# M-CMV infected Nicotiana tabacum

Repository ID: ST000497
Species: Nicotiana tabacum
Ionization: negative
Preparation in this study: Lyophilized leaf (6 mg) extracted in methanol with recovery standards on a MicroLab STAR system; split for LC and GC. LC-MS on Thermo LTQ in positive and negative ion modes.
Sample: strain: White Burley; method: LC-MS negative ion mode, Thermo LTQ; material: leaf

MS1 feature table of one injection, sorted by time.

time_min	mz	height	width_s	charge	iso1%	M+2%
2.00	278.6	1.3e3	10	-	-	-
2.00	511.1	8.5e2	8	-	-	-
2.00	307.2	8.0e2	4	-	-	-
2.00	446.3	7.5e2	6	-	-	-
2.01	504.3	3.9e3	2	1	36	23
2.01	635.3	3.3e3	1	-	-	-
2.01	431.3	2.1e3	3	1	33	-
2.01	770.0	1.4e3	3	1	35	-
2.01	376.3	9.8e2	3	-	-	-
2.02	401.2	2.8e3	3	1	19	-
2.02	254.5	2.2e3	13	-	-	-
2.02	481.4	1.8e3	3	1	34	24
2.02	499.3	1.5e3	3	1	45	-
2.02	377.1	8.5e2	7	-	-	-
2.02	325.0	8.3e2	4	-	-	-
2.03	154.1	2.4e3	2	-	-	-
2.03	120.1	1.9e3	15	-	-	-
2.03	309.1	1.7e3	2	-	-	-
2.03	433.2	9.7e2	2	-	-	-
2.04	295.2	2.6e3	4	1	33	-
2.04	436.3	2.0e3	2	-	-	-
2.04	275.1	1.5e3	2	-	-	-
2.04	536.1	1.4e3	2	-	-	-
2.04	400.4	1.3e3	3	-	-	-
2.04	551.3	1.1e3	3	-	-	-
2.05	345.1	2.8e3	2	1	19	-
2.05	86.2	1.4e3	4	-	-	-
2.05	372.1	1.4e3	2	-	-	-
2.05	585.3	1.3e3	1	1	48	-
2.05	445.3	7.8e2	4	-	-	-
2.05	287.3	7.5e2	3	-	-	-
2.06	282.6	1.2e3	5	-	-	-
2.06	371.3	9.6e2	4	-	-	-
2.06	292.3	8.0e2	5	-	-	-
2.06	288.2	7.4e2	3	-	-	-
2.07	504.2	3.7e3	2	1	42	-
2.07	489.0	2.7e3	2	-	-	-
2.07	382.2	2.5e3	2	-	-	-
2.07	407.2	1.8e3	3	1	31	19
2.07	319.4	1.2e3	2	-	-	-
